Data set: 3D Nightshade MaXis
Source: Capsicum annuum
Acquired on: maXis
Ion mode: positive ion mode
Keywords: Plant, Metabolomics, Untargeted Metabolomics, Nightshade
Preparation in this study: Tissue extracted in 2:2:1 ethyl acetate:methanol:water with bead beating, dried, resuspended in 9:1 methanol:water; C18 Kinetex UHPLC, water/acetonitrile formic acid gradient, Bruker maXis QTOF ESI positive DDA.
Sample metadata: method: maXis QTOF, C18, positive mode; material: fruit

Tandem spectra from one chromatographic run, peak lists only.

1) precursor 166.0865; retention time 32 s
Peak m/z  RA
===================
120.0820  100
103.0557  29
121.0847  10
104.0587  3
107.0504  2
91.0562   1
131.0512  1
119.0741  1
93.0723   1
102.0465  1

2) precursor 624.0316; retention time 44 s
Peak m/z  RA
===================
622.0291  100
540.0033  14
558.0138  8
477.9870  6
475.9922  4
351.9572  4
541.0082  4
393.9675  4
455.9835  3
413.9751  3
624.0357  2
411.9779  2
290.9253  2
373.9648  2

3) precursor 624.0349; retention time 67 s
Peak m/z  RA
===================
622.0291  100
540.0059  13
558.0154  8
477.9902  5
475.9949  4
393.9700  4
331.9532  3
415.9707  3
541.0085  3
624.0360  3
413.9754  2
455.9873  2
395.9698  2
274.9276  2

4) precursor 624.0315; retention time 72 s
Peak m/z  RA
===================
622.0295  100
540.0061  20
477.9892  6
558.0184  6
475.9923  5
393.9679  4
455.9859  4
413.9752  4
351.9615  3
331.9497  3
289.9446  3
541.0087  3
478.9814  3
287.9446  2

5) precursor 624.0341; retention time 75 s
Peak m/z  RA
===================
622.0283  100
540.0056  16
477.9881  6
558.0145  6
393.9694  6
475.9926  5
541.0015  4
455.9846  3
331.9534  3
415.9717  3
351.9577  3
413.9785  2
624.0361  2
289.9404  2

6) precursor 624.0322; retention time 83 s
Peak m/z  RA
===================
622.0295  100
540.0051  10
558.0148  7
455.9857  5
477.9899  5
393.9690  4
415.9701  4
475.9907  4
624.0297  2
351.9571  2
541.0089  2
331.9503  2
413.9735  2
352.9430  1

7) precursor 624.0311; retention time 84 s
Peak m/z  RA
===================
622.0291  100
540.0048  14
477.9876  8
558.0162  5
393.9678  5
624.0354  4
413.9741  4
475.9911  4
415.9720  3
455.9845  3
331.9528  2
353.9578  2
541.0033  2
395.9689  2

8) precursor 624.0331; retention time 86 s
Peak m/z  RA
===================
622.0298  100
540.0049  15
558.0176  5
477.9889  4
455.9836  4
475.9917  3
415.9679  3
393.9684  3
413.9796  3
331.9501  2
269.9369  2
329.9546  2
351.9623  2
289.9460  1

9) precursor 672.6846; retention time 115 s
Peak m/z  RA
===================
349.0879  100
365.0525  13
350.0919  10
165.0539  7
147.0427  5
344.1312  4
192.0372  3
366.0571  2
383.0660  2
185.0389  2
145.0493  2

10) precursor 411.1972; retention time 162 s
Peak m/z  RA
===================
411.1974  100
409.1820  17

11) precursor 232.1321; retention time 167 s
Peak m/z  RA
===================
232.1321  100
110.0961  22
93.0711   14
105.0347  13
91.0574   8
111.0991  5

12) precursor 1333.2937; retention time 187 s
Peak m/z  RA
===================
287.0542  100
667.1501  14
288.0568  13
535.1068  6
668.1529  5
536.1114  2
289.0598  2
127.0394  1
669.1560  1

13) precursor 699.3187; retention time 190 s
Peak m/z  RA
===================
699.3195  100
521.2705  55
519.2557  24
522.2747  11
203.0507  11
520.2596  9
299.0718  8
287.0525  8
268.1103  6
358.1461  5
300.0782  5
423.2358  4
424.2313  3
537.2626  3

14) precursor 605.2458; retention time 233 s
Peak m/z  RA
===================
279.0376  100
261.0263  87
321.0479  35
389.0369  25
201.0060  21
219.0162  17
271.2386  14
335.0641  14
467.0677  13
237.0267  12
407.0467  10
347.0280  10
129.0550  10
489.2501  9

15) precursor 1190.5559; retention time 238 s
Peak m/z  RA
===================
430.1328  100
268.0796  93
250.0700  59
124.0402  24
451.1046  23
431.1337  22
448.1436  22
127.0380  11
106.0289  10
269.0823  10
252.0831  10
407.1111  8
215.1801  8
251.0693  8

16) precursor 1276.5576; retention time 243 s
Peak m/z  RA
===================
516.1333  100
268.0802  95
534.1439  61
250.0706  46
124.0393  35
252.0848  28
517.1348  26
535.1497  24
106.0290  15
269.0829  15
414.1381  14
430.1323  13
498.1204  12
472.1435  9

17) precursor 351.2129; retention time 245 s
Peak m/z  RA
===================
351.2112  100
207.0643  56
175.0381  40
208.0687  12
119.0479  5

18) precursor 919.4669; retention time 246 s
Peak m/z  RA
===================
177.0539  100
305.0999  19
145.0276  13
323.1105  12
178.0573  9
231.0630  4
306.1025  4
247.0564  3
137.0592  2
324.1143  2
271.2348  2
217.0818  2
149.0586  2
287.0888  2

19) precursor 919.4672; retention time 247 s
Peak m/z  RA
===================
177.0544  100
305.1017  19
178.0563  14
323.1112  10
145.0284  10
306.1039  7
269.2272  6
137.0603  5
147.0435  4
677.9708  4

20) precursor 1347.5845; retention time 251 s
Peak m/z  RA
===================
177.0542  100
305.0995  56
323.1115  37
178.0566  13
306.1042  13
324.1142  8
145.0279  7
231.0609  5
137.0609  4
271.2415  4
117.0327  4
179.0621  3
287.0895  3
307.1079  3

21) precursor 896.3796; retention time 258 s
Peak m/z  RA
===================
177.0540  100
279.0390  17
261.0262  14
178.0561  12
373.1678  11
323.1107  11
145.0270  10
489.2503  9
335.0621  7
159.1154  7
321.0472  6
271.2380  6
289.0522  6
201.1622  6

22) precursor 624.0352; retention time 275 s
Peak m/z  RA
===================
622.0281  100
540.0057  16
477.9893  6
393.9682  6
558.0162  5
475.9895  4
624.0304  3
415.9676  3
289.9439  2
455.9820  2
413.9734  2
352.9380  2
478.9846  2
351.9585  2

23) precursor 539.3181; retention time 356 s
Peak m/z  RA
===================
539.3173  100
185.0387  3

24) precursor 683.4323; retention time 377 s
Peak m/z  RA
===================
683.4334  100

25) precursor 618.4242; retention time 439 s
Peak m/z  RA
===================
160.0867  100
540.0060  64
181.1204  60
145.1022  43
475.9934  35
163.1089  32
185.1302  31
558.0097  30
477.9882  29
133.1034  29
161.0967  27
197.1319  27
312.2054  27
147.1213  27
